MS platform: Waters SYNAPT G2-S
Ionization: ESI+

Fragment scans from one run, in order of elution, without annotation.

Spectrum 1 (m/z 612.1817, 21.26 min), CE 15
m/e:
147.0644,147.0686,221.0856,222.0842,223.0832,266.9998,267.9976,268.9942,269.0005,270.9773,281.0503,282.0472,283.0476,355.0650,355.0736,356.0701,357.0673,402.9876
abundance:
33.7,16.5,52.4,40.8,35.5,65.8,44.6,25.9,30.0,16.9,70.0,17.5,43.6,15.7,26.2,55.6,100.0,38.4

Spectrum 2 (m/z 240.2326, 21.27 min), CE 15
m/e:
109.1024,117.0474,119.0897,127.0534,149.1338,154.0743,173.0917,174.0800,179.1126,181.1686,183.1640,185.1170,196.0914,201.0478,210.0894,212.0995,215.1406,240.2355
abundance:
16.8,18.9,27.3,13.8,20.3,21.0,11.2,13.3,13.3,11.2,13.3,12.6,12.6,16.1,16.8,11.2,10.5,100.0

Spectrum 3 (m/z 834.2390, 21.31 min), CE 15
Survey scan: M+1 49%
m/e:
147.0665,207.0339,221.0848,222.0856,223.0838,266.9988,268.0021,281.0509,282.0528,283.0490,284.0500,326.9631,341.0186,342.0197,355.0695,356.0732,357.0685,503.1020
abundance:
24.8,18.6,82.9,21.2,17.5,32.4,19.1,83.2,66.6,51.0,16.2,15.7,39.7,33.7,100.0,74.9,61.1,18.9

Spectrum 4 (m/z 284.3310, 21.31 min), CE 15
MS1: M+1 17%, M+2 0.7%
m/e:
120.0935,134.1026,166.0801,184.1712,210.1148,212.9725,218.1673,223.0953,226.8687,229.1660,238.1583,240.2269,240.2364,250.1438,250.1652,252.7465,280.3190,284.3313
abundance:
1.6,2.0,2.2,2.1,2.6,2.0,1.5,3.8,1.5,1.9,3.0,1.6,2.6,1.9,1.6,1.6,1.8,100.0

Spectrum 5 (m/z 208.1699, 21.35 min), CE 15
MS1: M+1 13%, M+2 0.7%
m/e:
133.1076,137.0835,148.0773,149.0856,162.0916,163.0973,165.1137,166.1623,176.1083,177.1151,178.1242,179.1577,192.1385,193.1451,193.1678,193.1731,194.1501,208.1698
abundance:
3.6,5.5,3.6,10.1,25.9,4.6,5.8,4.4,12.3,7.4,51.0,3.2,100.0,42.1,4.1,5.0,7.4,92.4

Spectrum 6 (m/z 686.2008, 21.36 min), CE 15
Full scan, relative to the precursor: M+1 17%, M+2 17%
m/e:
147.0660,207.0281,207.0349,221.0851,223.0836,267.0000,282.0508,341.0190,342.0171,343.0066,343.0165,355.0724,356.0711,402.9769,429.0851,430.0886,431.0884,686.1965
abundance:
47.8,19.7,36.6,44.9,21.4,33.3,18.7,100.0,81.3,20.6,57.7,24.7,29.0,20.7,33.7,56.1,34.4,20.5

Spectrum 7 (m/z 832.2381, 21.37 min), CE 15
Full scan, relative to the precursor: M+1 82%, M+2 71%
m/e:
147.0673,207.0337,221.0852,223.0834,266.9997,281.0505,282.0508,326.9662,341.0162,341.0248,342.0179,355.0694,356.0707,357.0671,400.9827,415.0326,429.0890,832.2362
abundance:
17.7,19.3,40.8,9.3,35.9,73.4,24.6,7.6,18.4,11.9,11.0,100.0,38.6,20.4,12.4,15.8,10.6,10.1

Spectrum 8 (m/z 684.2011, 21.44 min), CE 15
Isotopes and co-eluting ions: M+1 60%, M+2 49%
m/e:
147.0661,207.0323,208.0337,221.0847,222.0846,266.9983,281.0514,282.0491,324.9857,341.0181,342.0184,343.0160,355.0692,356.0728,400.9827,429.0900,430.0884,431.0895
abundance:
26.5,34.6,10.0,61.0,7.3,30.8,23.6,7.0,9.3,100.0,36.4,23.1,32.9,9.1,7.0,57.5,21.9,9.4

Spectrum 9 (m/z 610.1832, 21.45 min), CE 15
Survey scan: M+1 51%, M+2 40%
m/e:
147.0665,148.0685,149.0448,221.0856,222.0870,265.0223,266.9995,267.9983,268.9968,281.0513,326.9703,355.0704,356.0656,356.0754,357.0740,384.9549,400.9796,400.9895
abundance:
31.2,6.2,8.1,42.7,14.1,9.4,78.7,12.7,14.8,55.9,6.8,100.0,12.0,14.5,10.6,7.2,13.7,11.8

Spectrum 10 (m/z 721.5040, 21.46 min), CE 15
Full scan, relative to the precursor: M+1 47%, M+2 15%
m/e:
112.8979,114.8916,138.0933,160.9000,244.7854,255.1042,278.8726,288.7714,338.8332,348.8940,354.7699,355.0749,500.1715,533.9351,556.4307,562.5588,711.9522,721.5023
abundance:
19.4,9.8,9.2,10.0,10.3,100.0,14.3,10.3,11.5,10.0,8.6,10.6,9.2,10.0,13.5,20.6,14.6,12.1

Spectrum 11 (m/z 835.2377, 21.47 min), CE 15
m/e:
147.0654,197.8106,221.0842,222.0819,223.0828,266.9995,268.0005,268.9931,281.0468,281.0546,282.0522,283.0498,326.9758,343.0148,355.0706,356.0706,357.0695,358.0724
abundance:
37.1,55.7,100.0,23.5,32.1,50.8,25.3,22.6,53.2,42.1,37.4,79.9,25.4,18.2,58.5,56.2,55.5,17.8

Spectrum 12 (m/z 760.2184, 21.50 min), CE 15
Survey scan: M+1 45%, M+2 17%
m/e:
147.0666,207.0331,208.0342,221.0873,281.0521,282.0517,283.0471,326.9643,341.0159,341.0240,342.0196,343.0190,355.0683,356.0709,415.0338,417.0359,504.1015,760.2209
abundance:
29.2,24.5,10.9,22.4,100.0,67.0,41.3,15.5,24.3,13.3,27.1,30.6,24.5,14.6,16.6,11.7,14.3,13.0

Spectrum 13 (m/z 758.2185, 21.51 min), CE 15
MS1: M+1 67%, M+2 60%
m/e:
147.0666,149.0450,207.0338,221.0843,266.9979,281.0507,282.0522,283.0511,326.9660,341.0175,342.0202,355.0708,415.0344,417.0366,429.0886,503.1049,504.1060,758.2216
abundance:
25.8,7.1,23.0,21.8,10.9,100.0,20.3,9.1,14.3,39.9,12.3,15.2,17.8,8.9,14.9,9.6,7.4,11.1

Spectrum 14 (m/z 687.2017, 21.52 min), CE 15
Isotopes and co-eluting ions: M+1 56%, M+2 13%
m/e:
147.0660,207.0308,221.0845,222.0856,268.9926,281.0501,283.0434,341.0200,342.0172,343.0183,355.0666,356.0634,356.0793,357.0618,357.0742,429.0882,430.0932,431.0849
abundance:
53.9,35.5,49.5,29.9,25.5,38.4,27.8,75.2,93.8,100.0,44.2,23.2,27.1,34.3,22.7,22.9,27.1,65.5

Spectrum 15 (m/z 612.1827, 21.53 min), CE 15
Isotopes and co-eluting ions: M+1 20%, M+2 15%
m/e:
147.0671,221.0812,223.0836,266.9963,267.0042,267.9993,268.9928,281.0477,281.0534,282.0508,283.0450,283.0555,355.0711,356.0653,356.0747,357.0654,358.0643,402.9834
abundance:
46.7,50.7,32.2,34.7,43.3,31.1,44.0,31.9,36.2,32.0,33.1,32.7,100.0,50.2,49.6,83.2,27.7,52.0

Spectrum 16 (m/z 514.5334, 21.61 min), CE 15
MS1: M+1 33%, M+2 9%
m/e:
114.8954,206.1527,226.2499,226.2564,240.2684,240.2773,241.2724,323.2148,361.2609,422.4729,423.4711,423.4781,423.8685,424.4724,439.0609,471.0826,497.0200,514.5374
abundance:
5.7,4.3,4.6,7.4,46.9,8.9,21.5,4.4,4.6,91.2,15.4,39.0,5.6,8.2,4.8,4.1,5.4,100.0

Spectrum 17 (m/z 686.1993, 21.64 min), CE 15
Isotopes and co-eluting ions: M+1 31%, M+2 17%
m/e:
147.0656,207.0333,209.0305,221.0849,223.0790,267.0030,267.9964,281.0536,282.0525,341.0184,342.0176,343.0151,344.0181,356.0698,429.0909,430.0877,431.0872,686.1959
abundance:
48.0,49.0,28.4,46.0,23.3,22.4,34.5,22.7,26.6,100.0,92.1,86.5,26.7,24.8,27.9,40.7,37.8,25.7

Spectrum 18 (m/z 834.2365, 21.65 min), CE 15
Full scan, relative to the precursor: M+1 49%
m/e:
147.0659,221.0837,222.0840,223.0827,266.9996,268.9960,281.0510,282.0485,282.0543,283.0516,341.0146,342.0161,355.0703,356.0663,356.0754,357.0614,357.0704,834.2361
abundance:
23.1,48.1,35.2,16.9,29.5,17.7,100.0,27.1,38.7,16.7,22.1,17.1,90.6,30.2,33.6,32.6,29.9,22.9

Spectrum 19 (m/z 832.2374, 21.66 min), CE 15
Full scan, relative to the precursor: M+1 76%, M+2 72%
m/e:
147.0655,207.0286,207.0339,221.0841,266.9999,267.9968,281.0509,282.0487,326.9664,341.0172,342.0171,355.0697,356.0721,357.0663,415.0344,416.0406,429.0862,832.2411
abundance:
34.4,11.2,16.1,58.5,34.7,14.1,84.2,13.4,11.4,26.5,11.2,100.0,27.9,23.0,20.0,10.9,14.1,21.6

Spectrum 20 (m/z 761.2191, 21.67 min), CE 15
m/e:
147.0655,207.0323,209.0297,221.0853,266.9990,281.0432,281.0514,282.0547,283.0482,284.0511,341.0186,342.0184,343.0155,355.0670,416.0370,417.0370,761.2107,761.2277
abundance:
63.9,62.8,24.7,21.9,36.9,34.0,100.0,55.4,82.8,31.4,45.7,41.8,79.8,20.1,23.9,20.7,23.6,23.2

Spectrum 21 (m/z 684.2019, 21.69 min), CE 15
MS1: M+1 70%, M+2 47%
m/e:
147.0674,207.0330,221.0854,266.9997,281.0513,324.9838,341.0175,342.0177,343.0153,355.0681,356.0665,356.0753,400.9863,429.0872,430.0884,431.0877,684.1963,684.2081
abundance:
22.7,42.3,43.3,28.3,29.3,15.9,100.0,27.4,16.7,28.5,5.5,6.1,12.9,50.9,19.8,12.2,6.7,7.3

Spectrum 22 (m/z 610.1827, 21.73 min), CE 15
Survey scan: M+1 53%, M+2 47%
m/e:
147.0670,221.0838,222.0867,250.9643,266.9993,268.0006,281.0508,282.0497,326.9645,327.9677,355.0686,356.0691,357.0667,400.9869,401.9838,402.9788,415.0413,610.1851
abundance:
10.8,38.6,15.0,7.2,81.4,25.0,53.2,16.6,12.1,6.5,100.0,27.6,28.7,14.9,17.3,7.0,7.3,7.0

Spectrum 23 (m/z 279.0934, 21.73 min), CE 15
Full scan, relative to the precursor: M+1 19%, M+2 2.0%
m/e:
128.0619,129.0667,133.0219,141.0700,153.0668,153.0709,154.0791,159.0372,170.0236,171.0325,171.0364,173.0521,183.0368,201.0466,202.0461,202.0519,265.0170,279.0929
abundance:
4.1,2.4,1.6,1.8,1.7,1.9,2.0,1.6,2.3,2.9,7.5,9.5,1.9,100.0,3.6,11.8,1.9,50.9

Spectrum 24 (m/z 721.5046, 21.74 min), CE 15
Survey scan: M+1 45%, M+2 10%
m/e:
112.8975,114.8935,132.0271,157.8880,167.0706,184.0970,210.1020,237.1558,246.0473,262.7614,338.3388,340.8158,451.0193,538.3425,663.3957,691.5950,716.0044,721.5038
abundance:
100.0,38.5,33.1,28.9,25.3,31.0,44.9,31.0,27.8,32.1,26.7,39.6,25.6,25.6,82.3,26.7,34.2,74.3

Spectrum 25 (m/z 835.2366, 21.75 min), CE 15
m/e:
147.0674,207.0334,221.0860,266.9946,281.0499,282.0532,283.0466,284.0466,342.0167,343.0185,344.0165,355.0707,356.0608,356.0721,357.0657,357.0812,358.0694,835.2299
abundance:
21.2,19.2,42.7,16.8,54.1,44.9,46.0,16.3,32.0,20.7,15.2,48.9,15.8,37.9,100.0,15.3,31.1,24.8

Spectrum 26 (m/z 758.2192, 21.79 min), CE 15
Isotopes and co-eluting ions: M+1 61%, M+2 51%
m/e:
147.0664,149.0448,207.0327,221.0837,266.9963,281.0512,282.0510,283.0472,326.9668,327.9697,341.0170,341.0246,342.0202,343.0158,355.0679,415.0392,429.0859,758.2113
abundance:
21.7,7.9,24.9,26.9,10.5,100.0,32.0,10.1,11.3,9.4,48.0,13.2,13.8,9.2,15.5,13.8,18.8,10.5

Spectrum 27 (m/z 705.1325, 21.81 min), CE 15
m/e:
107.0844,112.8949,114.8927,160.9005,166.0653,168.0871,176.8745,210.1502,270.0801,284.8681,388.6906,444.0188,546.3433,588.5012,608.1078,611.9077,627.2593,705.1299
abundance:
13.0,20.0,10.4,19.6,10.2,13.3,17.2,10.2,14.0,11.2,12.3,15.1,10.9,10.5,11.9,21.7,12.6,100.0

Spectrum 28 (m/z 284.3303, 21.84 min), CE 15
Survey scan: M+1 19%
m/e:
129.0728,131.0579,147.1039,158.8661,167.0763,178.9655,183.0966,192.9754,214.0869,214.1055,221.1214,250.9742,251.9674,268.0061,268.3008,274.9973,282.2314,284.3307
abundance:
2.1,1.8,1.6,1.9,2.7,3.4,1.2,1.4,2.1,1.4,1.9,1.2,2.1,1.8,3.9,1.4,2.6,100.0

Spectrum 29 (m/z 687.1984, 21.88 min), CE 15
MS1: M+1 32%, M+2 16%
m/e:
114.8934,149.0629,207.0340,221.0850,266.9975,268.9975,281.0476,282.0536,341.0150,342.0184,343.0078,343.0206,344.0160,355.0644,357.0674,430.0866,431.0891,432.0847
abundance:
29.2,32.8,50.0,39.7,29.7,33.3,25.1,30.3,83.4,44.6,38.6,100.0,46.3,28.3,61.8,28.7,88.1,34.9

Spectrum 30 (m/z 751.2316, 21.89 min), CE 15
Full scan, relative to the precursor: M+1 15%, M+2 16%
m/e:
114.8962,117.0686,139.9136,160.8970,209.0938,210.1875,262.8450,264.7631,312.1737,334.7098,386.6932,479.3733,480.8597,496.4377,497.4227,499.1541,503.9563,579.5244
abundance:
100.0,51.8,83.3,53.7,59.3,66.7,57.4,51.8,64.8,70.4,55.5,53.7,55.5,66.7,51.8,64.8,57.4,85.2

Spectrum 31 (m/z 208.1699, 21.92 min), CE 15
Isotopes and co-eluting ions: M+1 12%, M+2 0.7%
m/e:
136.0774,151.0976,153.1420,162.0915,163.0992,176.1012,176.1084,177.1140,177.1181,178.1182,178.1251,179.1249,192.1387,193.1432,193.1483,193.1702,194.1501,208.1696
abundance:
5.5,4.6,3.8,20.1,7.5,4.5,17.5,16.0,5.7,5.3,23.8,3.6,75.8,21.9,32.7,4.5,3.7,100.0

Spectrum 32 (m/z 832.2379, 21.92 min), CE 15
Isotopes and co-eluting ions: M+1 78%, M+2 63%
m/e:
147.0654,207.0326,221.0853,222.0863,266.9987,268.0003,281.0509,282.0490,283.0447,341.0148,341.0235,355.0697,356.0715,357.0658,357.0752,415.0336,429.0848,832.2418
abundance:
21.9,17.9,36.2,8.9,27.0,11.2,75.4,17.7,10.5,16.7,14.1,100.0,24.7,8.7,8.6,7.8,9.9,19.0

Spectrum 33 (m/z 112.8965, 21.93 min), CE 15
m/e:
105.0011
abundance:
100.0

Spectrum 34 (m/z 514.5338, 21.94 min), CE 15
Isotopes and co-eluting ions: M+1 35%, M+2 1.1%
m/e:
112.8966,160.9001,176.8767,212.2364,212.2440,240.2622,240.2710,241.2654,241.2710,241.2776,281.2108,296.3308,318.3246,422.4708,423.4759,424.4153,499.3987,514.5338
abundance:
5.1,3.1,4.3,3.0,6.9,8.8,15.0,9.9,6.4,4.2,3.0,4.6,3.1,100.0,26.1,4.5,5.0,94.7

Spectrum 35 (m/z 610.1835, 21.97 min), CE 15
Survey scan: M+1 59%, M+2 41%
m/e:
147.0655,149.0462,207.0326,221.0846,250.9682,266.9990,267.9970,268.9957,281.0512,282.0569,326.9692,355.0663,355.0749,356.0685,357.0712,366.9587,400.9839,610.1852
abundance:
29.6,14.0,14.6,41.3,11.1,100.0,25.2,18.2,65.8,10.2,13.5,94.2,67.0,31.7,22.1,18.4,31.5,11.1

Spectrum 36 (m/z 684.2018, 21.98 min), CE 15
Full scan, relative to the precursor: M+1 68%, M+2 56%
m/e:
147.0659,207.0311,207.0365,221.0854,222.0844,266.9982,268.0002,281.0513,324.9879,341.0182,342.0183,343.0150,355.0681,356.0714,400.9827,429.0862,430.0911,431.0923
abundance:
27.3,20.7,10.9,43.5,9.4,20.4,9.5,26.0,11.4,100.0,32.8,19.2,34.9,11.4,12.5,43.4,13.5,6.9

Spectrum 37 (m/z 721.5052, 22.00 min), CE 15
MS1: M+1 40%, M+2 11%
m/e:
112.0758,112.8955,114.8962,135.1131,154.1235,160.9001,228.1668,246.0541,291.1941,336.0666,408.2676,423.3627,469.4633,517.2255,549.3572,584.1708,634.4944,721.5045
abundance:
38.7,80.8,52.3,38.7,38.7,36.4,45.5,46.7,55.8,38.7,44.4,53.5,50.1,38.7,53.5,45.5,37.6,100.0

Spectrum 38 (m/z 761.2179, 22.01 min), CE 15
m/e:
147.0644,148.0684,207.0341,221.0808,222.0811,266.9992,281.0514,282.0529,283.0481,284.0480,328.9608,341.0161,343.0115,343.0216,416.0381,417.0331,431.0883,761.2251
abundance:
20.6,13.7,17.7,19.2,20.8,19.1,100.0,56.5,81.0,15.1,21.1,36.0,43.2,22.2,14.4,16.2,14.6,13.7

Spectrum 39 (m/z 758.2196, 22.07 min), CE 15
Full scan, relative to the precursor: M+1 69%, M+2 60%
m/e:
147.0662,207.0336,221.0856,222.0847,266.9998,281.0516,282.0496,283.0471,324.9878,326.9649,341.0183,342.0192,355.0703,415.0377,416.0389,429.0871,503.1085,758.2201
abundance:
31.0,20.8,22.9,6.5,8.5,100.0,23.2,12.2,7.0,16.8,44.3,11.7,12.3,9.5,6.5,7.9,10.1,19.6

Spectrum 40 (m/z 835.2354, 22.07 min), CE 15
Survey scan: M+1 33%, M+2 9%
m/e:
207.0351,221.0839,268.9950,269.9996,281.0513,282.0508,283.0454,341.0188,343.0190,355.0627,355.0710,356.0667,357.0661,357.0732,358.0685,563.5075,810.6053,835.2271
abundance:
28.5,59.6,32.0,17.6,100.0,44.0,34.7,26.6,20.9,35.4,74.2,69.6,68.9,28.9,29.7,18.6,18.8,24.3

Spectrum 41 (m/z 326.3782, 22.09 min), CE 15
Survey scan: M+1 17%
m/e:
110.0591,136.0411,172.0794,180.8777,184.2077,186.2207,186.2260,187.2292,195.1407,214.0901,226.1578,234.0385,259.8524,269.1791,269.2185,297.7270,310.2438,326.3773
abundance:
3.6,3.6,4.6,13.3,9.0,13.4,3.5,4.1,5.4,3.5,4.3,4.3,4.3,4.5,5.0,5.0,3.6,100.0

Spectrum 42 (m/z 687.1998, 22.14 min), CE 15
m/e:
147.0646,155.1824,207.0307,209.0308,222.0826,268.9990,283.0459,341.0156,342.0176,343.0100,343.0205,344.0225,356.0721,357.0681,429.0862,430.0931,431.0844,432.0832
abundance:
36.0,63.9,70.9,38.4,42.8,41.7,37.5,66.4,86.5,76.2,100.0,57.4,48.9,43.2,39.7,36.0,77.7,58.0

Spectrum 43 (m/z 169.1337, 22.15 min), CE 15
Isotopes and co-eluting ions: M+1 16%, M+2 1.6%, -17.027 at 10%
m/e:
111.8989,112.1346,137.1482,139.0549,150.9078,153.1441,169.1364
abundance:
100.0,25.0,26.5,52.9,33.5,22.1,35.3

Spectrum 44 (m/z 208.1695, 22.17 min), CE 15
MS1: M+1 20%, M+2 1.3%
m/e:
108.1427,134.0594,135.0673,136.0766,151.1035,153.1412,162.0919,163.1037,165.1161,176.1069,177.1141,178.1233,179.1239,192.1386,193.1405,193.1454,193.1710,208.1697
abundance:
3.9,3.0,2.6,7.0,3.4,2.8,19.5,4.6,4.9,20.7,24.2,57.7,3.4,91.9,11.7,34.6,3.7,100.0

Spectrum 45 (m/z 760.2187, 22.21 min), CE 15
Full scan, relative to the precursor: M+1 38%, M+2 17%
m/e:
147.0665,149.0436,207.0331,221.0833,222.0854,281.0516,282.0525,283.0492,326.9706,327.9653,341.0179,342.0205,343.0166,355.0677,356.0689,357.0685,417.0347,760.2150
abundance:
41.9,15.4,27.8,35.8,15.0,100.0,42.9,66.2,17.1,12.4,40.0,34.7,17.2,14.4,13.6,18.4,13.7,18.5

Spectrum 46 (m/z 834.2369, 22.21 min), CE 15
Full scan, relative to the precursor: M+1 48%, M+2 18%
m/e:
207.0329,221.0829,222.0834,266.9973,268.0007,281.0516,282.0481,282.0553,283.0450,326.9635,341.0132,341.0196,355.0677,356.0694,357.0648,402.9833,417.0336,834.2401
abundance:
41.1,72.9,32.8,35.4,18.0,97.5,38.8,36.1,24.3,18.0,19.0,15.6,100.0,76.4,49.5,22.8,16.0,35.0

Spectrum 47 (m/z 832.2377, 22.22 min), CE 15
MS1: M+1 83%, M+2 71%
m/e:
147.0659,207.0338,221.0845,222.0880,266.9988,281.0515,282.0525,283.0510,326.9665,341.0211,342.0166,355.0709,356.0695,357.0598,357.0679,415.0403,429.0862,832.2414
abundance:
16.8,14.7,51.3,15.1,26.8,76.6,18.4,8.4,20.8,17.0,9.1,100.0,44.4,8.5,14.5,8.6,17.4,8.9

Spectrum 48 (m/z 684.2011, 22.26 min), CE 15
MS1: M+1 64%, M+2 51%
m/e:
147.0659,207.0328,221.0846,266.9991,267.0062,267.9994,281.0506,324.9892,341.0177,342.0184,343.0158,355.0699,356.0714,400.9896,429.0872,430.0886,431.0832,684.2040
abundance:
23.5,48.5,34.2,34.7,9.1,12.1,25.6,15.8,100.0,29.0,28.8,35.0,10.8,11.0,52.4,16.5,9.3,12.8

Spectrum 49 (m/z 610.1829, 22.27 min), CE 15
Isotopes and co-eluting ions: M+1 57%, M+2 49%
m/e:
147.0645,147.0685,149.0456,207.0339,221.0855,222.0868,265.0186,266.9988,268.0004,281.0477,281.0535,282.0488,326.9672,355.0693,356.0712,357.0660,400.9853,401.9857
abundance:
12.7,9.1,6.5,7.2,54.5,8.5,6.6,85.1,11.0,30.5,33.4,16.8,7.3,100.0,45.0,17.8,25.1,7.8

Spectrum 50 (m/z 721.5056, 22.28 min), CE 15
m/e:
112.8933,122.0960,135.1347,141.1012,176.8761,246.7824,267.0034,282.2755,311.2918,367.2560,368.8245,456.7368,491.5695,516.4555,541.0029,572.9113,657.9803,665.4551
abundance:
16.2,16.3,100.0,13.7,26.4,28.1,14.2,25.4,19.3,15.7,15.2,17.3,41.1,24.9,20.8,19.8,20.3,18.8

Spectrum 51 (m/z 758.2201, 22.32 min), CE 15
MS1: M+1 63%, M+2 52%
m/e:
147.0654,149.0464,207.0325,221.0849,222.0889,266.9992,281.0506,282.0516,283.0493,326.9655,341.0179,342.0190,355.0711,415.0364,416.0392,429.0905,503.1062,504.1045
abundance:
29.8,6.3,20.5,27.5,6.1,17.4,100.0,22.4,18.3,20.7,47.7,20.1,22.0,18.3,7.6,21.0,14.4,6.5

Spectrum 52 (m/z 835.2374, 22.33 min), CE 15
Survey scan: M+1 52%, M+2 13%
m/e:
149.0455,207.0298,221.0831,222.0843,268.9982,276.9326,281.0524,282.0526,283.0460,284.0506,341.0197,343.0129,355.0694,356.0706,357.0667,358.0672,416.0332,835.2336
abundance:
17.4,17.3,35.0,46.6,21.5,66.0,92.7,85.7,44.8,23.2,20.8,17.0,97.2,32.5,100.0,32.8,21.4,17.2

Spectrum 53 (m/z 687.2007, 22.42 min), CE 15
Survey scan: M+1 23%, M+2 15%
m/e:
147.0653,207.0339,208.0332,209.0275,221.0863,266.9989,268.9973,275.7816,283.0491,341.0150,342.0168,343.0145,355.0634,429.0870,430.0901,431.0844,431.0942,432.0892
abundance:
23.7,59.7,20.3,34.1,59.6,22.8,25.5,28.3,27.2,60.1,58.2,100.0,20.6,33.2,57.6,43.7,25.3,25.7

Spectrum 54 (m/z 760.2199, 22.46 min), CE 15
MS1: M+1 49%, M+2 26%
m/e:
147.0653,147.0716,208.0380,221.0854,222.0857,267.0008,268.9979,281.0512,282.0540,283.0497,326.9695,341.0171,342.0196,343.0160,355.0712,356.0704,430.0858,760.2203
abundance:
29.6,14.2,13.0,37.6,14.1,15.3,13.0,100.0,49.8,60.4,29.5,30.3,18.1,24.1,20.7,12.3,12.3,21.8

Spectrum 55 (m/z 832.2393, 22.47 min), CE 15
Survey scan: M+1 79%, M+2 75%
m/e:
147.0664,207.0325,221.0854,222.0840,267.0005,281.0512,282.0496,283.0488,326.9664,341.0175,355.0693,356.0645,356.0748,357.0673,400.9882,415.0364,416.0378,832.2330
abundance:
21.3,22.6,44.4,9.0,31.8,75.3,7.5,8.1,13.1,28.8,100.0,15.4,17.0,13.0,9.2,16.6,9.6,9.6

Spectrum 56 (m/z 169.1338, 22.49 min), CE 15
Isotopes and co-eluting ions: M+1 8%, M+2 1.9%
m/e:
108.0756,128.1090,137.0894,153.0477
abundance:
49.4,52.5,50.0,100.0

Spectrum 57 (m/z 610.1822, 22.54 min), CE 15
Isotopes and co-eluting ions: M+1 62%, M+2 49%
m/e:
147.0652,207.0323,221.0856,222.0826,266.9991,268.0014,281.0484,281.0568,282.0537,326.9629,355.0695,356.0709,357.0613,357.0720,400.9829,415.0388,419.2904,495.5092
abundance:
10.7,11.0,47.5,5.7,80.8,13.9,42.5,12.9,7.0,7.5,100.0,31.9,6.8,15.1,19.3,8.1,9.1,8.8

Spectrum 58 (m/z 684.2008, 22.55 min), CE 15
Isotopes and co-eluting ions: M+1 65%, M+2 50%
m/e:
147.0660,149.0455,207.0321,221.0842,222.0838,266.9981,281.0521,324.9864,341.0181,342.0204,343.0158,355.0688,356.0725,400.9821,429.0880,430.0891,431.0877,684.2084
abundance:
25.2,7.4,39.7,45.2,10.3,31.9,24.0,12.0,100.0,35.4,30.2,39.5,8.0,11.5,53.3,21.8,11.6,10.5

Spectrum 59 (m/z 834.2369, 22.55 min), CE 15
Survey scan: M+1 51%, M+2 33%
m/e:
133.1773,147.0676,207.0328,221.0851,222.0863,266.9971,267.9974,281.0505,282.0499,282.0582,283.0492,341.0215,355.0693,356.0723,357.0666,400.9831,416.0376,834.2381
abundance:
29.5,46.4,27.4,53.1,24.3,32.9,18.7,100.0,18.4,16.3,23.3,19.7,93.8,61.1,77.3,19.4,18.1,21.4

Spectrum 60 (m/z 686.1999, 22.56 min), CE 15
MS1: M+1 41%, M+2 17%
m/e:
147.0673,207.0352,208.0349,221.0834,266.9985,281.0535,341.0172,342.0186,343.0155,344.0192,355.0715,356.0677,357.0660,402.9772,429.0845,429.0919,430.0838,431.0893
abundance:
55.7,31.4,26.1,69.4,41.9,26.5,90.5,89.4,100.0,26.2,42.9,20.3,38.2,20.2,31.4,26.9,45.0,92.0

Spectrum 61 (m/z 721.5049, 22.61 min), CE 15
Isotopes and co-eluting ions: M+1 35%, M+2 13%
m/e:
107.0497,109.0978,112.8985,114.8960,114.9150,163.1156,245.9670,328.2836,356.6911,367.3413,372.6596,392.2876,406.1181,540.7429,584.9799,602.3762,686.0709,721.5002
abundance:
30.1,31.1,39.8,38.5,32.0,39.8,44.7,37.9,35.9,40.8,32.0,35.9,36.9,100.0,35.9,30.1,48.5,35.5

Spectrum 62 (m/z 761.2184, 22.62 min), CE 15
m/e:
147.0661,148.0646,207.0328,221.0860,281.0510,282.0528,283.0471,283.0543,326.9606,326.9810,341.0210,342.0176,343.0068,343.0192,344.0179,431.0811,431.0892,761.2206
abundance:
28.7,13.9,16.5,25.9,100.0,76.8,53.7,22.3,14.5,19.4,21.5,24.2,16.7,36.4,18.9,18.3,23.1,22.4

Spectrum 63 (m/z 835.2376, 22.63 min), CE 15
m/e:
147.0658,207.0328,221.0824,266.9967,268.9943,281.0508,282.0520,283.0513,284.0518,327.9722,343.0109,355.0662,355.0751,356.0718,357.0677,358.0712,400.9832,417.0349
abundance:
33.0,44.1,54.6,22.4,38.8,69.7,41.5,100.0,44.7,23.0,31.7,81.3,81.9,83.7,89.5,22.6,23.4,21.3

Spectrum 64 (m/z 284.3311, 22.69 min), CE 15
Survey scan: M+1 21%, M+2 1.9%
m/e:
126.0895,159.1221,160.0719,178.9953,183.1774,186.1281,201.0982,210.1242,220.8909,230.1036,230.1334,240.2306,250.9678,250.9733,251.9583,255.2195,266.9990,284.3321
abundance:
1.9,2.5,2.4,2.1,4.4,2.3,2.0,1.9,3.5,2.3,2.0,2.5,3.6,2.0,2.4,2.0,2.8,100.0

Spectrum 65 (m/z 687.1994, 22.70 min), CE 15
m/e:
207.0342,221.0813,223.0837,266.9985,281.0539,283.0486,341.0210,342.0150,342.0229,343.0145,344.0157,355.0678,356.0701,357.0688,402.9737,430.0942,431.0862,687.2056
abundance:
26.0,38.8,28.2,36.5,23.6,42.1,59.9,46.8,50.5,100.0,32.4,35.1,40.0,28.1,29.3,27.4,40.3,28.0

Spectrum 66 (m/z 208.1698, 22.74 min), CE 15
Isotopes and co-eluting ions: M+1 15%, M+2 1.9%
m/e:
137.0787,148.0767,149.0851,151.0983,153.1401,162.0889,162.0936,163.1023,164.0978,165.1175,176.1064,176.1134,177.1154,178.1239,179.1267,192.1386,193.1454,208.1704
abundance:
4.6,4.8,3.1,7.1,3.3,3.1,12.2,3.2,3.4,6.6,16.7,4.9,13.3,33.8,4.6,81.3,43.5,100.0

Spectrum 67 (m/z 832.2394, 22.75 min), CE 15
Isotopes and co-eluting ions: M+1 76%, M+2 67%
m/e:
147.0663,207.0331,221.0854,222.0855,266.9978,281.0518,282.0522,283.0475,326.9695,341.0117,341.0218,342.0139,355.0695,356.0704,357.0712,400.9828,415.0370,832.2429
abundance:
20.5,29.5,49.0,16.1,40.7,75.4,28.8,10.4,11.5,16.0,19.3,8.9,100.0,43.5,18.1,13.2,15.0,17.3

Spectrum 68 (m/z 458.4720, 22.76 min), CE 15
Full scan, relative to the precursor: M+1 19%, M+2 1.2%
m/e:
114.8915,147.0631,176.1420,198.2205,199.2243,212.2363,212.2419,213.2487,214.2429,241.0235,260.2331,360.0798,366.4102,367.4092,368.0633,379.1581,442.3157,458.4732
abundance:
7.2,6.2,5.2,7.6,8.7,21.3,17.4,9.2,9.3,8.4,5.5,5.5,100.0,30.0,11.7,5.5,5.3,94.7

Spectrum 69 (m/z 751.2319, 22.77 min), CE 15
m/e:
112.8957,114.8947,128.0737,151.0872,182.0683,306.2302,306.2801,341.2462,404.7678,405.2166,481.4201,607.0626,679.3513,699.4828,706.4696,707.3178,734.7283,749.5105
abundance:
100.0,33.0,31.1,33.0,38.8,37.9,40.8,34.9,32.0,29.1,34.9,32.0,31.0,33.0,35.9,33.0,31.1,39.8

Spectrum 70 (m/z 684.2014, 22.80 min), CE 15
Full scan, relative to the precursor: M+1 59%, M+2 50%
m/e:
147.0671,207.0304,207.0367,221.0844,267.0008,281.0447,281.0530,324.9859,341.0183,342.0189,343.0134,355.0670,355.0742,356.0738,429.0885,430.0889,431.0865,684.1974
abundance:
22.1,24.5,16.4,49.5,21.8,10.9,20.6,12.1,100.0,34.1,19.1,18.9,19.2,15.1,51.6,27.2,13.4,10.2

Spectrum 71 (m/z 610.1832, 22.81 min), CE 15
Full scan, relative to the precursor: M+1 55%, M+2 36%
m/e:
147.0660,207.0328,221.0844,222.0866,267.0000,267.9984,268.9969,281.0514,282.0506,283.0458,310.3516,326.9663,355.0692,356.0678,357.0610,357.0715,384.9502,400.9857
abundance:
20.7,10.2,45.2,12.7,74.2,21.0,7.4,54.9,9.4,6.8,8.4,9.7,100.0,33.0,7.6,13.2,7.1,20.2

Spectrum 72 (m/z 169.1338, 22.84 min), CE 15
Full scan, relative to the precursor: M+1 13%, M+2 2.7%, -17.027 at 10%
m/e:
115.0532,122.0992,139.0602,143.0747,169.1309
abundance:
54.2,61.9,61.9,81.0,100.0

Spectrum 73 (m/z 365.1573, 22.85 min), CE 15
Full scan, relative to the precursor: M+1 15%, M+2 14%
m/e:
160.9028,166.0973,178.0564,192.1606,197.1056,198.1042,230.1887,238.2578,275.2368,287.2045,305.2940,308.1737,324.3221,324.9866,326.9683,327.9666,328.9427,349.2211
abundance:
29.4,37.3,26.3,30.4,33.3,28.4,39.2,26.5,30.4,53.0,57.8,46.1,100.0,62.8,62.8,56.9,37.3,46.1

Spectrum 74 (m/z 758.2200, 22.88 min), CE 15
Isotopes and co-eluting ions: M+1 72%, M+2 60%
m/e:
147.0661,207.0332,221.0837,266.9994,281.0511,282.0496,282.0597,283.0509,324.9862,326.9658,341.0182,342.0193,355.0679,415.0345,429.0875,503.1057,504.1045,758.2180
abundance:
36.3,17.6,32.2,13.6,100.0,21.9,10.4,9.0,9.3,22.3,54.0,17.8,20.5,21.9,19.2,15.1,8.9,13.2
